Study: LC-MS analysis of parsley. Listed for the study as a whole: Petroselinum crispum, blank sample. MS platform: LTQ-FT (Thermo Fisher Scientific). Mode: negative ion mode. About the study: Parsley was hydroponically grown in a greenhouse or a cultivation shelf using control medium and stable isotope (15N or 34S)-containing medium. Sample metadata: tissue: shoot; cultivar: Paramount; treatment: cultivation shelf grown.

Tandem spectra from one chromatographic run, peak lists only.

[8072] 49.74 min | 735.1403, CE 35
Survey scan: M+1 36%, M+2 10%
647.1961 (100), 691.0850 (6)

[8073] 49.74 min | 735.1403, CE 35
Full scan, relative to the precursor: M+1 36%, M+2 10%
647.2153 (100), 648.1942 (53), 691.1461 (8), 692.0556 (4)

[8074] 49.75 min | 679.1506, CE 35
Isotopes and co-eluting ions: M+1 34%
618.2523 (8), 635.2535 (100), 646.3416 (9)

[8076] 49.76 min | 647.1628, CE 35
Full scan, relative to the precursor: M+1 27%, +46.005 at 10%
587.2861 (77), 605.2625 (100), 629.3461 (5)

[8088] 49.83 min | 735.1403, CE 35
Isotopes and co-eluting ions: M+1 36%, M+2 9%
559.3978 (5), 563.3234 (5), 647.3204 (16), 648.2336 (100), 691.3265 (16), 692.2329 (16)

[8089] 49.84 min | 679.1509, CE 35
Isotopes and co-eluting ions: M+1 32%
618.2607 (12), 635.2711 (100), 646.3984 (12), 661.3989 (5)

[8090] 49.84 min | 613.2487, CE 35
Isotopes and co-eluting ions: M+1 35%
193.0344 (5), 219.1089 (9), 257.1813 (11), 275.1981 (100), 337.1796 (32), 437.4622 (14), 443.2590 (60), 457.2897 (6), 467.8857 (4), 557.2912 (9), 594.5910 (6), 595.4160 (11)

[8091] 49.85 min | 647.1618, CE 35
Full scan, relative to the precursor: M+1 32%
587.3587 (66), 605.2624 (100), 629.3510 (5)

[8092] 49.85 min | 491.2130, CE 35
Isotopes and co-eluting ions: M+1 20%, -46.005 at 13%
445.2469 (100), 473.3217 (9)

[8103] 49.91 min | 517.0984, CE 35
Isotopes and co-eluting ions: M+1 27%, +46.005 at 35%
269.0735 (100), 335.2770 (12), 344.9781 (22), 351.1604 (8), 354.1483 (8), 355.0595 (26), 378.2156 (22), 407.3416 (10), 419.2618 (17), 427.3544 (4), 430.9268 (25), 443.2213 (21), 460.3268 (8), 471.0383 (19), 472.6957 (60), 474.0648 (49), 481.2661 (22), 485.4191 (42), 489.3961 (16), 498.3809 (9)

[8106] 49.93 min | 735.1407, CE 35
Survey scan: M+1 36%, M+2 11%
268.9635 (10), 504.4298 (9), 559.4445 (27), 560.4494 (16), 586.6774 (4), 603.1326 (4), 614.5969 (8), 616.3848 (6), 647.1536 (14), 648.2436 (100), 650.4603 (6), 675.6068 (6), 687.3786 (7), 691.5298 (31), 692.3915 (13), 717.0736 (10)

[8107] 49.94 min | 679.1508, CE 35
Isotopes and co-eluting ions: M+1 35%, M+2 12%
617.6527 (6), 618.3427 (21), 619.3834 (17), 628.4494 (5), 635.3312 (100), 643.5550 (4), 645.3461 (5), 646.4126 (41), 647.3885 (9), 649.4127 (5), 660.3839 (32), 661.5016 (25)

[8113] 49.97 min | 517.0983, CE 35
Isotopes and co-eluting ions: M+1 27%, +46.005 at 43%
157.9835 (15), 254.0982 (4), 269.0142 (100), 285.0920 (21), 295.1682 (7), 339.3015 (4), 355.3854 (20), 401.3624 (14), 413.1094 (6), 417.7297 (20), 431.2701 (19), 458.0882 (5), 473.4742 (27), 498.3346 (9), 499.4485 (24)

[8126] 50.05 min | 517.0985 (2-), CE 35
268.9831 (100), 269.8640 (5), 271.3407 (5), 337.3368 (9), 383.4888 (6), 457.2183 (5), 472.1144 (13), 473.3064 (22), 475.4885 (23), 499.1137 (24)

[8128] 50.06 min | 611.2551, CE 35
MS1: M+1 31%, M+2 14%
467.3154 (100), 509.3392 (55), 549.4180 (13)

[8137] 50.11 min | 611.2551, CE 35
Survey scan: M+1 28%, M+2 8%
467.3611 (100), 509.3746 (61), 549.3567 (14)

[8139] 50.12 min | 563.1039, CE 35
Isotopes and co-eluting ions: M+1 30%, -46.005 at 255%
269.1520 (100), 311.1486 (4), 431.1631 (22)

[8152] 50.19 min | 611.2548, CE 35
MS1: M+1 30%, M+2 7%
467.3582 (100), 509.3188 (55), 549.3924 (12)

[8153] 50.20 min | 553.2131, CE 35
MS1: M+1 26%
201.1492 (4), 509.2878 (100)

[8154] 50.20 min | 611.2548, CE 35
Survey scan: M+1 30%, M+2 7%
467.2881 (100), 468.2866 (20), 509.3418 (54), 510.3890 (14), 549.3904 (11)

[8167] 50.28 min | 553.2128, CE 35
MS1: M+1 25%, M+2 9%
509.3210 (100)

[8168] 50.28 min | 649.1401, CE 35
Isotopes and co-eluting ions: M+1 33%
312.0949 (9), 467.3506 (41), 472.2886 (16), 473.4695 (67), 487.3080 (54), 505.3655 (82), 509.1333 (11), 517.2214 (13), 524.3643 (11), 547.2116 (11), 571.3975 (21), 575.3647 (15), 585.1197 (17), 586.0484 (14), 587.4257 (44), 588.4017 (12), 589.2580 (100), 605.3098 (41), 606.0395 (38), 607.2872 (64), 630.1121 (65), 631.2396 (87)

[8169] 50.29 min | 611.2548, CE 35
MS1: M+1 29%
467.3188 (100), 468.2982 (23), 509.2963 (49), 510.3411 (13), 549.3300 (10)

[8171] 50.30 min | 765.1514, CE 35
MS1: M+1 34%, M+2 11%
617.2681 (15), 677.1625 (100), 721.0328 (5)

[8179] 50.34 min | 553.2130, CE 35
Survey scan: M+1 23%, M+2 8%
509.3967 (100)

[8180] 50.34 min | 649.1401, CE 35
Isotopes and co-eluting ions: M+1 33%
449.0731 (8), 467.3232 (56), 471.4506 (8), 472.4399 (52), 473.3311 (40), 487.5388 (10), 505.3973 (64), 522.3027 (9), 546.9197 (11), 575.2963 (13), 577.3726 (9), 587.3123 (13), 588.3285 (11), 589.4261 (44), 605.5104 (24), 606.2878 (22), 607.2111 (48), 612.3929 (11), 613.3963 (22), 617.8858 (10), 630.4800 (51), 631.3227 (100)

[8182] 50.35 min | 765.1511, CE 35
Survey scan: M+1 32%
617.2410 (12), 635.3009 (5), 677.1126 (100), 720.8785 (6)

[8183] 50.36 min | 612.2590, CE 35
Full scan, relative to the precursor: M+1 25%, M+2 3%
467.3214 (100), 468.2889 (24), 509.2908 (51), 510.4429 (11), 549.2908 (9)

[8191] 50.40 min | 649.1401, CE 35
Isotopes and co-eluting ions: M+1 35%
467.2335 (4), 471.7358 (5), 472.3417 (11), 473.4363 (15), 505.3441 (15), 575.2357 (5), 587.2086 (5), 588.1833 (14), 589.2831 (15), 605.2752 (100), 606.2732 (11), 612.2489 (5), 613.4440 (13), 617.4592 (4), 630.3049 (27), 631.3298 (46)

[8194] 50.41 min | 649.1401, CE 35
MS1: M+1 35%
445.2971 (7), 449.2271 (7), 471.5716 (7), 473.3463 (66), 474.3345 (19), 487.5744 (13), 489.4152 (9), 505.1837 (13), 506.3998 (18), 518.1382 (6), 570.1037 (10), 587.3978 (24), 589.3712 (25), 590.5080 (6), 605.4316 (17), 607.1884 (12), 608.1981 (17), 613.2366 (21), 614.5900 (11), 628.0912 (11), 631.3538 (100), 632.4221 (48)
